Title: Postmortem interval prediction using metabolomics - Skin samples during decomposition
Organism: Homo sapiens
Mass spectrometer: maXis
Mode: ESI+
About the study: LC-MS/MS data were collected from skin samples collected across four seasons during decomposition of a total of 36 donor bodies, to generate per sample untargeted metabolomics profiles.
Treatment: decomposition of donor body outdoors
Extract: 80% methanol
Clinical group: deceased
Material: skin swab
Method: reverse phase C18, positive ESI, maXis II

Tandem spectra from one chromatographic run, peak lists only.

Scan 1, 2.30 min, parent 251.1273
m/z|int
171.0375|100.00
200.0795|69.09
209.0928|98.23
235.0835|70.90

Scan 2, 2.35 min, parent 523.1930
m/z|int
181.0872|6.92
197.1128|9.22
199.0809|7.62
200.1519|4.25
201.0995|8.86
209.1361|10.64
217.0954|5.32
247.0763|5.50
265.0894|9.40
271.0849|15.60
279.0763|10.46
283.1007|7.80
286.7950|8.86
307.1213|9.22
325.2835|8.15
327.1279|7.80
337.0169|5.67
337.0999|100.00
338.1125|34.40
352.1225|7.62
367.0237|3.55
368.1325|7.27
469.1653|4.79
471.1937|6.20
507.1450|3.72
521.2726|7.09

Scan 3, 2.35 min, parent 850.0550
m/z|int
182.9808|11.72
206.9724|10.08
243.9483|14.17
244.9234|12.26
246.9250|14.71
247.9331|12.54
249.1195|11.72
249.9061|13.89
282.0875|9.54
289.9246|14.44
299.9333|15.81
303.0729|11.17
317.6729|8.72
321.9342|7.09
347.9921|7.35
411.9292|10.90
431.9275|13.62
496.9461|7.63
543.9412|10.35
563.9742|8.17
655.9724|8.72
675.9727|17.98
807.9787|100.00
808.0118|85.30
808.9757|10.63
810.0118|23.16
846.3352|11.72
850.0468|20.70

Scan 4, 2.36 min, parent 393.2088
m/z|int
124.9836|8.64
149.0216|10.02
205.0623|7.43
205.1383|3.28
209.0723|14.50
303.1242|8.47
391.1360|6.91
393.2035|100.00

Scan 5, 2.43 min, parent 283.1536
m/z|int
121.1002|14.65
164.1408|7.01
195.1786|14.33
226.1447|3.50
231.0612|7.32
247.1440|21.02
247.2412|13.70
264.2335|8.28
265.1225|7.32
283.1501|100.00

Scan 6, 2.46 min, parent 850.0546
m/z|int
181.0426|18.96
263.9078|10.65
283.0509|12.99
304.1075|15.32
317.9502|7.28
421.0557|8.57
431.8942|12.99
469.9344|9.35
482.0069|7.53
543.9761|13.50
561.9012|11.95
563.9664|12.73
655.9133|7.01
655.9886|7.28
675.6955|10.39
675.9390|10.91
676.9526|15.32
676.9987|9.87
695.9897|7.53
765.9426|6.49
807.9212|31.42
808.0168|100.00
808.9195|16.88
808.9700|14.03
809.0148|7.28
809.0489|9.87
810.0007|10.91
850.0595|32.47

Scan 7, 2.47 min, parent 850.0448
m/z|int
183.0544|12.99
206.9905|15.78
249.8790|12.63
282.9203|20.00
299.9353|13.33
313.1513|13.33
429.9238|16.85
451.9486|12.63
461.0052|13.68
484.1555|11.93
505.1698|10.17
563.9227|17.19
563.9817|14.04
566.9189|9.47
635.9751|24.56
655.9748|22.11
675.8993|15.78
675.9377|19.30
710.1201|13.68
791.0278|10.53
807.8440|14.04
807.9646|94.38
808.0087|100.00
808.1030|18.95
808.7677|10.53
809.0123|34.03
812.5399|12.28
850.0486|52.29

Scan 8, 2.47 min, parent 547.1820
m/z|int
164.0777|18.79
187.0717|13.38
227.0886|16.88
233.0768|16.56
285.0662|14.33
337.0257|21.66
337.0930|100.00
337.3327|5.41
337.3994|5.41
337.8774|8.28
338.0573|11.15
338.1064|41.41
339.1094|17.52
354.0754|14.65
366.1370|24.21
367.0891|16.25
476.2006|16.56
545.2300|12.10

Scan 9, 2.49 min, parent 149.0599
m/z|int
106.0412|13.04
121.0691|11.25
149.0578|100.00

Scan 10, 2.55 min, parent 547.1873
m/z|int
182.0637|9.21
207.1223|5.18
233.0853|20.73
279.1291|5.18
301.8907|4.03
303.0294|7.29
305.1475|7.68
307.0064|5.95
315.0847|8.06
325.1417|7.10
337.0405|9.98
337.1067|100.00
337.9439|7.68
338.0703|18.24
338.1149|20.73
365.1359|14.21
417.1422|6.72

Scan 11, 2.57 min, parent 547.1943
m/z|int
98.0543|8.71
149.0445|7.98
163.0581|7.98
183.0525|5.99
233.0543|7.98
233.0847|9.25
251.0526|8.89
254.9933|6.71
267.1613|3.99
296.0604|7.08
297.1102|10.35
297.1654|7.26
301.0948|6.90
305.0814|9.62
317.1302|4.17
321.7594|3.63
337.0119|9.98
337.0367|8.71
337.1071|100.00
338.0818|8.35
338.1076|12.89
339.0511|5.99
366.1503|7.44
378.1299|6.17
387.1273|7.26
399.1220|6.17
406.1307|6.35
547.1959|4.17

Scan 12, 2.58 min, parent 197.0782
m/z|int
197.0282|21.18
197.0791|100.00

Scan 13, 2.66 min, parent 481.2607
m/z|int
103.0368|30.47
145.0474|100.00
159.0784|19.30
161.1197|19.81
167.0713|48.74
182.0826|26.91
185.0546|24.37
205.0884|38.10
207.0639|24.37
207.1015|51.30
227.0635|33.01
237.2088|28.95
241.0475|32.50
249.1105|58.91
257.1009|31.48
279.0457|33.01
285.1088|30.47
300.9849|22.85
303.1273|19.30
305.1371|21.84
321.1281|24.37
345.1716|18.80
351.1378|23.36
363.1552|29.96
364.1223|18.28
365.1406|23.36
478.3229|30.47
479.3224|19.81

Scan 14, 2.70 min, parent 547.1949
m/z|int
151.1121|6.60
182.0412|10.86
211.2088|6.21
233.0662|9.83
234.0761|5.82
235.0552|4.53
256.1709|6.47
257.0883|4.53
267.1609|5.43
283.0396|4.79
307.1256|5.43
325.1472|7.76
334.2507|8.54
335.0484|6.73
337.0343|7.12
337.1099|100.00
338.0340|6.21
338.1071|16.17
339.0914|3.75
339.1327|3.36
343.0919|5.04
365.1621|3.36
417.1315|8.28
454.1416|2.98
491.1918|4.14
527.2075|5.18
545.1690|5.69
547.2020|8.41

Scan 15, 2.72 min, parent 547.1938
m/z|int
111.0443|10.36
124.0440|5.49
163.0760|11.13
163.1107|10.21
219.0672|9.30
232.9996|5.64
233.0341|5.33
233.0757|18.14
234.0792|5.03
245.1073|7.62
248.9899|10.67
266.1500|8.23
267.1290|6.56
287.0493|5.49
309.1235|7.17
319.1626|10.67
336.9411|8.08
337.0499|20.73
337.0985|100.00
338.1003|21.95
339.1086|8.54
376.1380|6.71
401.1633|8.39
413.0839|8.08
431.1448|7.47
502.1362|5.33
513.1884|5.18
517.1191|4.88

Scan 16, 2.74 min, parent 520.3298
m/z|int
103.0427|10.39
133.0583|9.01
133.0874|18.70
134.0808|12.93
177.1080|15.48
241.1060|12.47
259.1180|14.09
265.1060|10.63
265.1281|11.55
267.8015|10.63
268.9242|11.32
281.0941|15.01
281.1382|14.09
307.1405|7.62
327.0698|9.47
331.0058|11.32
337.1105|21.47
337.1743|13.85
365.1306|14.32
386.1261|8.31
443.2698|5.31
503.2426|5.54
503.2997|33.96
504.3101|13.16
505.2696|14.32
505.3469|9.47
517.2934|11.08
520.3244|100.00

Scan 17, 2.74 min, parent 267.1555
m/z|int
95.0792|7.18
123.0702|5.72
125.0863|6.20
141.0728|13.87
196.1102|4.14
207.1060|6.45
249.1559|4.38
250.1310|11.19
267.1554|100.00

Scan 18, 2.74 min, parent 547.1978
m/z|int
121.0708|9.04
168.0162|8.06
191.0888|3.73
233.0534|9.23
233.0805|7.66
234.0827|3.93
265.1465|10.61
269.1386|5.89
281.1356|3.54
283.0244|5.89
310.1763|8.06
313.0470|4.13
318.1431|3.54
327.1823|9.63
335.0815|9.04
337.0275|10.02
337.1046|100.00
338.0872|18.66
339.0431|11.00
339.1066|5.11
343.3154|4.13
386.0630|9.63
408.1838|5.30
514.1188|4.13
532.1927|6.29
532.2505|7.46
545.2689|7.86

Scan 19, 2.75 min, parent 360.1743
m/z|int
92.1010|2.23
105.0317|12.45
163.0745|100.00
164.0740|10.78
255.0757|8.73
280.1661|12.63
311.1218|7.81
340.1587|5.02
349.1043|5.20
358.1596|17.85

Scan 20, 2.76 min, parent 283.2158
m/z|int
81.0735|8.00
91.0522|2.94
112.0879|19.25
155.1784|5.55
157.1316|7.83
161.0976|9.46
162.1016|9.46
163.0691|10.93
173.1024|9.30
177.1476|7.50
185.1281|8.65
205.1321|5.55
207.0886|8.15
209.1904|9.63
213.1808|9.95
247.2326|6.52
265.1485|8.32
265.2334|7.01
266.2679|8.81
281.1244|7.83
283.2151|100.00

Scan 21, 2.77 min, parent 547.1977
m/z|int
149.0569|6.00
183.0283|4.71
187.8700|4.71
227.1690|4.57
233.0793|16.43
233.1088|4.00
234.0883|12.72
244.1263|4.57
257.1345|6.85
271.0719|9.43
276.1681|7.43
283.1409|5.43
307.1384|7.00
336.9730|9.14
337.0283|13.43
337.0621|10.86
337.1081|100.00
338.0483|7.29
338.0815|14.86
338.1078|9.72
339.0771|6.57
339.1096|5.86
365.1581|6.00
381.0576|6.85
413.2650|7.57
471.1739|5.71
512.2960|7.14
517.1413|4.71

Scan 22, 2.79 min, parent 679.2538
m/z|int
101.0265|7.52
127.0295|7.52
167.0674|5.64
199.0631|6.58
210.0735|5.64
243.0484|6.46
251.1353|5.05
252.0139|8.46
292.1208|5.05
300.0870|5.40
337.0260|7.05
337.1028|64.16
338.0850|13.39
338.1155|9.87
341.1995|5.17
343.0932|6.23
365.0304|6.35
365.1389|100.00
365.2514|5.76
366.0732|6.82
366.1419|31.62
367.1288|5.29
395.1998|7.52
419.1281|9.17
533.0613|10.46
547.3593|4.35
653.1326|4.35
677.2577|5.87

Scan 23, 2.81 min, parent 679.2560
m/z|int
130.1635|4.31
139.0444|6.06
165.0546|4.93
168.0677|4.93
177.0510|6.47
181.0466|5.13
250.1095|4.42
267.1259|5.95
313.0772|14.58
327.0453|4.62
336.1835|4.42
337.1089|58.74
338.0628|4.42
338.1021|10.16
363.1370|7.29
365.0433|10.37
365.0794|6.47
365.1369|100.00
366.0722|8.62
366.1406|32.13
367.0888|7.39
367.1379|7.90
367.1750|8.01
369.2176|5.44
371.1961|4.62
396.1414|5.13
409.2528|4.72
539.1005|6.88

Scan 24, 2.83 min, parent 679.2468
m/z|int
167.0692|3.47
181.0571|10.00
203.0760|3.96
243.0819|3.42
244.1069|3.37
258.0992|2.51
267.1109|3.10
272.1111|3.26
323.1328|2.62
333.1096|2.62
335.0646|3.58
337.1061|63.72
338.0558|4.54
338.1005|10.74
339.0662|2.51
339.1072|3.15
365.0381|2.57
365.1362|100.00
365.2318|2.51
366.0860|2.89
366.1339|18.76
367.2108|3.63
368.1427|2.62
369.0433|2.57
434.1385|3.10
443.1970|2.78
449.2156|2.57
597.8972|2.83

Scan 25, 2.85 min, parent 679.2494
m/z|int
181.0573|6.76
199.0568|2.93
210.0820|3.42
243.0997|6.49
279.1412|4.46
289.1665|2.86
293.1306|2.79
297.1165|3.35
323.1630|3.91
332.1662|3.35
337.1064|47.78
338.1031|7.81
339.0335|3.00
357.1079|3.91
363.1377|3.14
365.0767|8.02
365.1351|100.00
365.2004|3.63
366.1398|32.08
367.1473|6.35
367.1821|4.88
399.2808|3.84
401.1828|3.70
435.1456|3.70
435.1780|3.56
466.7812|3.63
531.2531|2.93
616.2205|2.86

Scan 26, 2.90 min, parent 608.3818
m/z|int
89.0566|20.14
133.0828|45.53
177.1140|25.63
216.1351|9.84
227.1282|10.53
237.1457|17.16
265.1109|9.38
267.1559|100.00
268.1602|8.92
269.0481|9.38
293.1131|9.16
293.7567|10.07
295.1502|11.21
296.1523|13.96
297.1647|10.07
313.1707|8.47
337.0997|27.47
338.0757|8.01
338.1167|19.91
351.0868|8.70
365.1185|10.99
366.1473|11.21
433.2509|12.36
435.1432|10.75
556.1266|13.50
591.3027|23.11
591.3510|26.54
608.3766|77.10

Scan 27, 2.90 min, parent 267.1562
m/z|int
96.0892|10.72
119.1033|8.45
135.1165|10.31
151.1094|11.96
171.0350|6.19
184.0414|13.61
221.1999|3.51
223.0875|9.07
230.1464|13.61
231.1105|15.26
265.2506|12.16
267.1557|100.00

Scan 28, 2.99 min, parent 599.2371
m/z|int
137.0670|11.08
145.0544|8.89
155.0680|10.06
167.0732|27.27
173.0623|9.77
180.0904|14.28
181.0522|100.00
182.0352|11.66
199.0567|10.06
205.0840|21.14
217.0886|21.42
235.0958|10.64
258.1007|8.45
259.0843|9.77
265.1107|58.89
266.1082|10.50
281.1208|11.08
282.0958|9.47
283.1395|8.75
291.1042|12.98
324.1612|8.16
337.0989|12.24
338.0871|9.77
343.0989|34.69
371.1365|8.45
401.1536|22.30
402.1507|8.16
597.2689|8.60

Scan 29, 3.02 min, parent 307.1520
m/z|int
123.1116|5.04
146.0964|10.31
167.0730|10.07
183.0625|8.87
184.1102|19.67
193.1757|8.63
260.1325|6.48
305.1124|17.75
305.1399|21.34
305.2118|6.95
307.1515|100.00

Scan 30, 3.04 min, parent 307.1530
m/z|int
173.1311|17.35
211.1317|13.65
221.1141|12.92
235.1415|16.24
268.0884|17.35
291.2047|16.24
305.1091|18.08
305.1447|54.59
307.1519|100.00
